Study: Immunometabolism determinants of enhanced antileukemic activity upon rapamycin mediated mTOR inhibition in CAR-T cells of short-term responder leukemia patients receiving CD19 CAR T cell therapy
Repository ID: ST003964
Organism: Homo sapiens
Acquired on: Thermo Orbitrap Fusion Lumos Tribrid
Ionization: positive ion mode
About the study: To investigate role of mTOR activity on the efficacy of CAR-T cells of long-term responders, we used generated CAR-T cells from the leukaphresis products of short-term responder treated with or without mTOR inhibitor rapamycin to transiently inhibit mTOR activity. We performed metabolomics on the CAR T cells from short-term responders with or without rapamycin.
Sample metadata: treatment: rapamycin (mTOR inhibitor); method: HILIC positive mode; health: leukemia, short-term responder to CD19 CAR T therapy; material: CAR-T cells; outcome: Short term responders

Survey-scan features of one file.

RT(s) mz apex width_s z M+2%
3 537.879 7.8e6 1 - -
3 136.062 4.6e6 3 - -
3 104.992 2.7e6 1 - -
3 555.889 2.2e6 1 - -
3 261.088 2.0e6 1 - -
3 533.885 1.6e6 1 - -
3 535.884 1.6e6 1 - -
4 338.342 8.4e6 4 1 -
4 239.106 7.3e6 2 1 -
4 186.222 2.9e6 56 - -
4 124.087 1.8e6 2 - -
4 647.458 1.5e6 11 1 12
5 125.107 2.5e6 3 - -
6 124.087 1.8e6 2 - -
7 199.001 2.2e6 18 1 -
7 181.029 1.6e6 15 - -
8 140.002 1.7e6 14 - -
9 124.087 2.0e6 4 - -
11 144.982 2.7e7 6 - -
11 146.980 1.3e7 6 - -
12 125.107 2.8e6 8 - -
13 83.060 1.8e6 12 - -
14 136.062 1.6e6 5 - -
15 124.087 2.0e6 5 - -
19 144.982 4.1e7 10 - -
19 146.980 1.9e7 10 - -
20 124.087 2.0e6 5 - -
20 74.096 1.9e6 11 - -
24 136.062 2.2e6 9 - -
29 146.980 1.5e7 11 - -
29 125.107 3.1e6 31 - -
29 124.087 2.3e6 11 - -
29 83.060 2.1e6 14 - -
30 136.062 2.4e6 6 - -
33 136.062 2.6e6 4 - -
34 124.087 2.1e6 2 1 -
34 144.982 3.6e7 41 - -
35 74.096 1.8e6 5 - -
40 124.087 2.3e6 9 - -
41 288.254 2.4e6 55 - -
42 74.096 1.9e6 7 - -
45 252.020 1.1e7 52 - -
45 124.087 2.4e6 6 - -
45 229.004 2.1e6 53 - -
46 122.096 4.7e6 54 - -
50 210.993 3.8e6 54 1 -
50 124.087 2.3e6 3 - -
50 74.096 2.0e6 15 - -
50 130.159 1.5e6 14 - -
53 136.062 3.7e6 22 - -
53 83.060 2.1e6 28 1 -
56 475.297 2.2e6 4 1 6
58 700.645 2.0e6 3 1 -
59 536.165 4.5e7 3 1 32
59 663.454 7.7e6 4 1 11
59 610.184 6.8e6 4 1 37
59 122.096 4.7e6 5 1 -
59 503.108 3.1e6 4 1 30
59 656.582 2.8e6 4 1 17
59 621.310 2.8e6 4 1 -
59 519.139 2.3e6 4 1 34
59 680.480 2.3e6 3 1 18
59 325.310 2.0e6 4 1 -
59 355.284 1.7e6 4 - -
59 607.566 1.6e6 4 1 -
59 621.545 1.6e6 4 1 -
60 637.305 1.5e8 5 1 8
60 654.332 1.0e8 5 1 8
60 581.243 5.4e6 5 1 6
60 70.813 2.3e6 5 - -
60 74.096 1.5e6 4 - -
60 72.705 1.5e6 5 - -
60 70.923 1.5e6 5 - -
60 70.811 4.2e6 5 - -
60 355.070 2.8e6 6 1 20
60 72.703 2.8e6 5 - -
60 554.176 1.7e6 5 1 27
60 628.195 1.7e6 5 1 40
61 371.101 5.7e6 5 1 14
61 548.300 2.3e6 5 1 -
61 716.639 2.0e6 6 1 18
61 681.602 2.0e6 5 - -
62 531.274 5.6e6 5 1 7
62 223.064 1.8e6 5 - -
62 700.373 5.6e6 5 1 9
62 695.358 2.6e6 6 - -
63 399.251 4.1e6 3 1 -
63 525.180 2.8e6 3 1 -
63 125.107 2.4e6 4 - -
63 74.096 1.7e6 3 - -
63 399.193 1.4e6 3 1 -
63 683.347 1.2e7 5 1 8
63 630.618 4.1e6 4 1 -
63 648.629 3.3e6 3 1 -
63 386.209 3.2e6 3 1 -
63 542.206 2.1e6 3 1 -
63 632.633 1.9e6 3 1 -
63 313.120 1.9e6 3 1 -
63 650.643 1.8e6 4 1 -
63 690.457 1.7e6 3 1 -
63 673.281 1.7e6 3 1 37
63 369.351 1.6e6 3 1 -
64 122.096 4.6e6 10 - -
64 369.182 3.9e6 3 1 -
64 706.452 2.6e6 3 1 -
65 458.420 4.1e7 5 1 5
65 520.509 1.1e7 3 1 7
65 338.342 1.0e7 3 1 -
65 226.180 9.5e6 3 1 -
65 477.180 8.9e6 3 1 5
65 228.196 7.3e6 3 1 -
65 538.519 6.0e6 3 1 -
65 209.154 4.6e6 3 1 -
65 494.207 4.2e6 3 1 -
65 244.191 4.2e6 3 1 -
65 125.107 2.6e6 2 - -
65 208.170 2.3e6 3 1 -
65 439.339 2.3e6 2 - -
65 91.054 2.0e6 3 - -
65 83.060 1.9e6 5 - -
65 264.269 1.8e6 3 1 -
65 173.133 1.8e6 3 - -
65 198.185 1.8e6 3 - -
65 540.534 1.7e6 3 1 -
65 191.143 1.6e6 3 1 -
65 485.290 1.2e7 3 1 5
65 502.316 9.5e6 3 1 5
65 399.347 7.5e6 3 1 12
65 434.384 5.2e6 3 1 -
65 325.310 5.2e6 4 1 -
65 417.357 3.7e6 3 1 -
65 671.358 2.7e6 3 1 -
66 430.389 1.5e7 6 1 -
66 381.298 3.2e6 6 1 -
66 359.316 6.2e7 4 1 3
66 376.342 3.9e7 3 1 3
66 267.268 7.4e6 4 1 -
66 285.279 2.1e6 4 1 -
67 341.305 6.7e7 4 1 3
67 95.086 2.6e6 5 - -
67 257.057 2.4e6 4 1 -
67 274.084 2.3e6 3 - -
67 422.311 1.9e6 3 - -
67 249.258 1.5e6 4 - -
67 313.274 4.7e6 3 1 -
67 331.284 4.1e6 4 1 -
67 91.054 3.5e6 3 - -
67 383.316 2.5e6 4 1 -
67 416.352 2.3e6 4 - -
67 348.311 1.8e6 4 - -
67 352.321 1.8e6 6 1 -
67 528.275 1.4e6 6 1 -
68 355.284 1.3e8 3 1 3
68 390.321 4.0e7 3 1 3
68 144.982 3.6e7 8 1 47
68 373.295 3.0e7 3 1 3
68 299.258 6.5e6 3 1 -
68 281.248 2.7e6 4 1 -
68 336.326 1.8e6 4 1 -
68 628.184 1.7e6 4 - -
69 395.277 5.0e6 4 1 -
69 253.253 3.2e6 4 1 -
69 107.085 2.6e6 3 - -
69 136.062 2.5e6 4 - -
69 362.290 2.1e6 3 - -
69 353.268 1.6e6 4 - -
70 415.212 2.9e8 4 1 4
70 432.238 9.3e7 3 1 4
70 240.181 4.6e7 3 1 -
70 119.086 3.2e7 3 1 -
70 281.138 1.3e7 3 1 -
70 135.080 9.1e6 3 1 -
70 437.193 8.5e6 4 1 -
70 91.054 6.4e6 2 1 -
70 223.154 5.7e6 3 - -
70 327.253 5.6e6 3 1 -
70 295.118 3.1e6 4 1 -
70 118.065 3.0e6 4 - -
70 397.201 2.9e6 4 1 -
70 124.087 2.1e6 11 - -
70 460.270 1.7e6 2 - -
70 295.227 1.7e6 3 - -
70 103.075 1.6e6 3 - -
70 387.180 2.1e7 2 1 -
70 404.207 9.9e6 2 1 -
70 357.300 9.5e6 3 1 -
70 473.264 9.3e6 3 1 5
70 297.134 6.2e6 4 1 -
70 339.289 5.3e6 3 1 -
70 265.253 4.8e6 3 1 -
70 369.263 4.7e6 3 - -
70 105.070 4.7e6 3 - -
70 404.301 2.6e6 3 1 -
70 125.107 2.5e6 6 - -
70 133.065 2.5e6 3 - -
70 375.310 2.4e6 2 - -
70 431.206 1.6e6 4 - -
70 267.123 1.6e6 2 - -
71 387.193 8.8e7 2 1 3
71 284.207 1.4e7 3 1 -
